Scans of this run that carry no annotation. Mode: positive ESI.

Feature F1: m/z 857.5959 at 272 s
- ++++ 50-100%: 404.308
- +++ 15-50%: 405.311
- ++ 4-15%: 440.285	442.283

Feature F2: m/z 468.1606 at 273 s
- ++++ 50-100%: 378.195	414.173	416.170
- +++ 15-50%: 379.198	380.193	415.175	432.183	434.181
- ++ 4-15%: 105.041	153.038	364.074	417.172	430.168	433.187

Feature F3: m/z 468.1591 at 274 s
- ++++ 50-100%: 378.195	414.172	416.170
- +++ 15-50%: 380.193	415.175	432.182	434.182
- ++ 4-15%: 105.041	153.039	379.198	417.172	430.170	433.186	468.154

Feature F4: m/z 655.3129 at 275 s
- ++++ 50-100%: 396.108	398.107	446.284	523.212	525.209	573.387	653.312
- +++ 15-50%: 400.265	403.288	404.234	531.340	566.250	574.388	655.312

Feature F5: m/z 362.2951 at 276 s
- ++++ 50-100%: 362.294
- +++ 15-50%: 232.059	360.356
- ++ 4-15%: 105.042	109.073	117.043	204.065	290.275	332.285
- + 0-4%: 91.026	105.004	115.028	229.085	291.279

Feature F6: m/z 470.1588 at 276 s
- ++++ 50-100%: 378.194	414.173	416.170
- +++ 15-50%: 153.038	379.198	380.192	415.177	417.173	432.182	434.181
- ++ 4-15%: 381.195	418.166	433.184	468.157

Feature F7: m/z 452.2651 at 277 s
- ++++ 50-100%: 384.259	420.237	422.234
- +++ 15-50%: 120.076	385.263	386.257	398.276	421.240	434.254	436.250
- ++ 4-15%: 88.044	400.273	416.287	452.265

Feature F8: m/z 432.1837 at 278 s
- ++++ 50-100%: 396.206
- +++ 15-50%: 360.228	397.209	398.203
- ++ 4-15%: 169.035	182.044	361.230	399.206	432.185

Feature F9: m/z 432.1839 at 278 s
- ++++ 50-100%: 396.206
- +++ 15-50%: 360.228	397.209	398.203
- ++ 4-15%: 169.035	182.044	361.231	399.206	432.183

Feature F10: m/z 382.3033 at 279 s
- ++++ 50-100%: 382.303
- +++ 15-50%: 300.221
- ++ 4-15%: 159.095	173.112	185.113	301.224
- + 0-4%: 117.043	131.061	133.076	143.062	160.098	223.132

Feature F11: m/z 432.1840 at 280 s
- ++++ 50-100%: 396.206
- +++ 15-50%: 360.228	397.209	398.203
- ++ 4-15%: 169.035	182.044	361.231	399.206	432.183

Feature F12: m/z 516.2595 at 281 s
- ++++ 50-100%: 398.276
- +++ 15-50%: 362.298	399.279	400.274	480.281
- ++ 4-15%: 363.302	401.277	444.304	481.285	482.279

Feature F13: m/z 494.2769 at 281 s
- ++++ 50-100%: 398.276
- +++ 15-50%: 362.297	399.279	400.273	426.272	434.254
- ++ 4-15%: 102.062	162.091	390.293	427.275	428.270	436.251	462.249	464.246

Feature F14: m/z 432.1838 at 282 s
- ++++ 50-100%: 396.206
- +++ 15-50%: 360.228	397.209	398.203
- ++ 4-15%: 169.035	182.044	361.231	399.206	432.183

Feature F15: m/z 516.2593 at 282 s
- ++++ 50-100%: 398.276
- +++ 15-50%: 362.298	399.279	400.274	480.281
- ++ 4-15%: 363.300	401.276	444.303	481.284	482.279

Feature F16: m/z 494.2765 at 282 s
- ++++ 50-100%: 398.276
- +++ 15-50%: 399.279	400.274	426.271	434.253
- ++ 4-15%: 102.063	162.091	362.297	390.294	401.277	427.275	428.270	436.251	462.248

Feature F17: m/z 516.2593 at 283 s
- ++++ 50-100%: 398.276
- +++ 15-50%: 399.279	400.274	480.281
- ++ 4-15%: 362.298	401.277	444.304	481.285	482.279

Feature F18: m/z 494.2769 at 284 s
- ++++ 50-100%: 398.276
- +++ 15-50%: 399.279	400.273	426.271	434.253
- ++ 4-15%: 102.062	162.091	362.298	401.275	427.275	428.270	436.251	462.248	464.247

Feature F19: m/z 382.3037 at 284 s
- ++++ 50-100%: 382.304
- +++ 15-50%: 159.095	300.221
- ++ 4-15%: 173.112	185.115	301.226
- + 0-4%: 117.044	131.062	133.076	143.063	160.098	174.115	223.133	255.196

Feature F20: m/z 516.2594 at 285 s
- ++++ 50-100%: 398.276
- +++ 15-50%: 399.279	400.273	480.282
- ++ 4-15%: 362.298	401.276	481.285	482.279

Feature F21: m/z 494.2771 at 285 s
- ++++ 50-100%: 398.276
- +++ 15-50%: 399.279	400.274	426.272	434.254
- ++ 4-15%: 102.062	162.091	362.298	401.277	427.275	428.270	436.251	462.249	464.246

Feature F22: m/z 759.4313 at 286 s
- ++++ 50-100%: 759.431
- ++ 4-15%: 347.212	697.435	715.443	741.423
- + 0-4%: 311.247	329.201	335.249	480.280	571.359	698.436	716.446	742.424	757.480

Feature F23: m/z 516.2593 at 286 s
- ++++ 50-100%: 398.276
- +++ 15-50%: 399.279	400.273	480.281
- ++ 4-15%: 362.298	401.277	481.285	482.279

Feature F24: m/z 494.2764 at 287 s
- ++++ 50-100%: 398.276
- +++ 15-50%: 399.279	400.274	426.272	434.253
- ++ 4-15%: 102.062	162.091	362.298	401.277	427.275	428.269	435.256	436.252	462.248

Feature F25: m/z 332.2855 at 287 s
- ++++ 50-100%: 105.042
- +++ 15-50%: 332.284
- ++ 4-15%: 106.045	122.070	228.216

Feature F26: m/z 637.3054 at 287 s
- ++++ 50-100%: 581.242
- +++ 15-50%: 337.014	393.080	525.177	582.245	637.305
- ++ 4-15%: 147.094	239.032	338.019	394.082	469.115	526.181	583.247

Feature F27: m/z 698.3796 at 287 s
- ++++ 50-100%: 659.288	698.380
- +++ 15-50%: 581.243	660.291
- ++ 4-15%: 105.042	359.248	525.178	582.243	637.307
- + 0-4%: 117.043	393.080	638.309	661.296

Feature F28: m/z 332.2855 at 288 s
- ++++ 50-100%: 105.042
- +++ 15-50%: 332.285
- ++ 4-15%: 103.026	106.045	122.071	228.217

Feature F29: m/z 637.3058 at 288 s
- ++++ 50-100%: 581.242
- +++ 15-50%: 337.015	393.080	525.177	582.245	637.305
- ++ 4-15%: 147.094	239.032	394.084	469.114	526.181	583.249

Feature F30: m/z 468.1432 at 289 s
- ++++ 50-100%: 394.190	430.168	432.165
- +++ 15-50%: 395.194	396.188	431.171
- ++ 4-15%: 105.042	169.035	182.044	397.190	433.168	434.164	466.145	468.142

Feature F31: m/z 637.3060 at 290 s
- ++++ 50-100%: 581.242
- +++ 15-50%: 337.015	393.080	525.178	582.245	637.305
- ++ 4-15%: 147.094	239.033	338.019	394.084	469.115	526.182	583.249

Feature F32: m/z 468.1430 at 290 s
- ++++ 50-100%: 394.190	430.168	432.166
- +++ 15-50%: 395.193	396.188	431.171	433.169
- ++ 4-15%: 169.035	182.044	358.212	397.191	434.163	466.146	468.143

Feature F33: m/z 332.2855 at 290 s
- ++++ 50-100%: 105.041
- +++ 15-50%: 332.285
- ++ 4-15%: 106.045	122.070	228.216

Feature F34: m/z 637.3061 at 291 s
- ++++ 50-100%: 581.242
- +++ 15-50%: 337.014	393.080	525.178	582.245	637.305
- ++ 4-15%: 147.094	239.032	338.019	394.084	469.115	526.182	583.248

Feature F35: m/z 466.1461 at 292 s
- ++++ 50-100%: 394.190	430.168	432.166
- +++ 15-50%: 395.194	396.188	431.172
- ++ 4-15%: 169.035	182.044	358.212	433.169	434.163	466.146

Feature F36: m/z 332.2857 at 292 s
- ++++ 50-100%: 105.042
- +++ 15-50%: 332.285
- ++ 4-15%: 106.046	122.070	228.218

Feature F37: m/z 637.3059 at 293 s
- ++++ 50-100%: 581.242
- +++ 15-50%: 337.015	393.080	525.178	582.245	637.306
- ++ 4-15%: 147.094	239.031	338.017	394.084	469.113	526.181	583.248

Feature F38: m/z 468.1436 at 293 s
- ++++ 50-100%: 394.190	430.168	432.165
- +++ 15-50%: 395.194	396.188	431.171	433.168
- ++ 4-15%: 169.035	182.044	397.191	434.163	466.145	468.143

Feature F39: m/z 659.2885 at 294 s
- ++++ 50-100%: 659.289
- ++ 4-15%: 105.042	109.074	121.074	359.247	363.283	594.317	656.412	656.491	657.320	657.377	657.417	657.458	657.508

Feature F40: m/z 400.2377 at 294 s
- ++++ 50-100%: 346.248
- +++ 15-50%: 153.038	347.252	364.259	382.226	384.223
- ++ 4-15%: 152.030	166.047	304.200	348.247	365.262	383.229	400.237

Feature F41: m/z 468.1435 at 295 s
- ++++ 50-100%: 394.190	430.168	432.165
- +++ 15-50%: 395.194	396.188	431.171	433.169
- ++ 4-15%: 169.035	182.044	358.213	397.190	434.163	466.145	468.143

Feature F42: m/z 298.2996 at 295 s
- ++++ 50-100%: 228.217	298.299
- ++ 4-15%: 229.220
- + 0-4%: 88.045	102.062	158.132

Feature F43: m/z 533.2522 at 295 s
- ++++ 50-100%: 533.252
- ++ 4-15%: 355.063	379.165	383.249	434.235	474.236	505.258	517.310
- + 0-4%: 157.025	341.111	432.237	435.237	461.266	462.235

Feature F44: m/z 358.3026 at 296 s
- ++++ 50-100%: 105.042
- +++ 15-50%: 122.070	358.302
- ++ 4-15%: 103.025	106.045	148.053

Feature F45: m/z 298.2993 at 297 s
- ++++ 50-100%: 228.217	298.299
- ++ 4-15%: 229.220
- + 0-4%: 88.045	102.062	257.235

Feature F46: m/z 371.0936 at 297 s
- ++++ 50-100%: 284.998
- +++ 15-50%: 73.014	266.986	268.968	285.998	299.051
- ++ 4-15%: 149.022	267.986	281.038	283.021	286.995	300.049	303.009	355.060

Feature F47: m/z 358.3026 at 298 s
- ++++ 50-100%: 105.042
- +++ 15-50%: 122.070	358.302
- ++ 4-15%: 106.045

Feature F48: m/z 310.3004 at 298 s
- ++++ 50-100%: 228.216
- +++ 15-50%: 310.300
- ++ 4-15%: 229.220

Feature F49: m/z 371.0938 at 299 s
- ++++ 50-100%: 284.998
- +++ 15-50%: 73.013	266.986	268.967	281.039	285.998	286.996	299.050
- ++ 4-15%: 167.035	267.987	283.018	300.050	303.009	355.061

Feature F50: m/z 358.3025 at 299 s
- ++++ 50-100%: 105.042
- +++ 15-50%: 358.302
- ++ 4-15%: 106.045	122.070	148.053

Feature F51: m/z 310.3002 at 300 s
- ++++ 50-100%: 228.217
- ++ 4-15%: 229.220	310.300

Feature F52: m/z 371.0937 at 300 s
- ++++ 50-100%: 284.998
- +++ 15-50%: 73.013	266.986	268.966	285.998	299.051
- ++ 4-15%: 149.021	167.035	267.987	281.038	283.018	286.995	300.052	303.009

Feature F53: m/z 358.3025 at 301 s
- ++++ 50-100%: 105.041
- +++ 15-50%: 358.302
- ++ 4-15%: 106.045	122.070

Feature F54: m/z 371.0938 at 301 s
- ++++ 50-100%: 284.998
- +++ 15-50%: 73.014	266.986	268.967	285.999	299.051
- ++ 4-15%: 149.022	167.034	267.984	281.039	283.018	286.996	300.051	303.010

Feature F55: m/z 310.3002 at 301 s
- ++++ 50-100%: 228.217
- +++ 15-50%: 310.300
- ++ 4-15%: 229.220

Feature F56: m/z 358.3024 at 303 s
- ++++ 50-100%: 105.042
- +++ 15-50%: 358.302
- ++ 4-15%: 106.045	122.070

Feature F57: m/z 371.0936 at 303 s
- ++++ 50-100%: 284.998
- +++ 15-50%: 73.013	266.986	268.967	285.998	299.051
- ++ 4-15%: 91.027	149.022	267.986	281.040	283.020	286.996	300.050	355.063

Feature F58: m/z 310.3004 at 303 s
- ++++ 50-100%: 228.216
- +++ 15-50%: 310.299
- ++ 4-15%: 229.220

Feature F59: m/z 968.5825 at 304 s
- ++++ 50-100%: 164.086	560.320	687.422	814.524
- +++ 15-50%: 264.110	498.318	561.323	688.425	815.527
- ++ 4-15%: 165.089	526.315	542.310	689.430	816.530

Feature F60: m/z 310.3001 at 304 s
- ++++ 50-100%: 228.216
- ++ 4-15%: 88.045	229.220	310.300

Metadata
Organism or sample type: Moorena bouillonii
Mass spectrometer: impact HD
Extract: dichloromethane-methanol (2:1)
Setting: Guam
Latitude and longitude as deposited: 13.32 N, 144.65 E
Shrimp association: shrimp
Material: cyanobacterial biomass
Dataset: Moorena bouillonii extracts
Keywords: Cyanobacterium, Moorena bouillonii
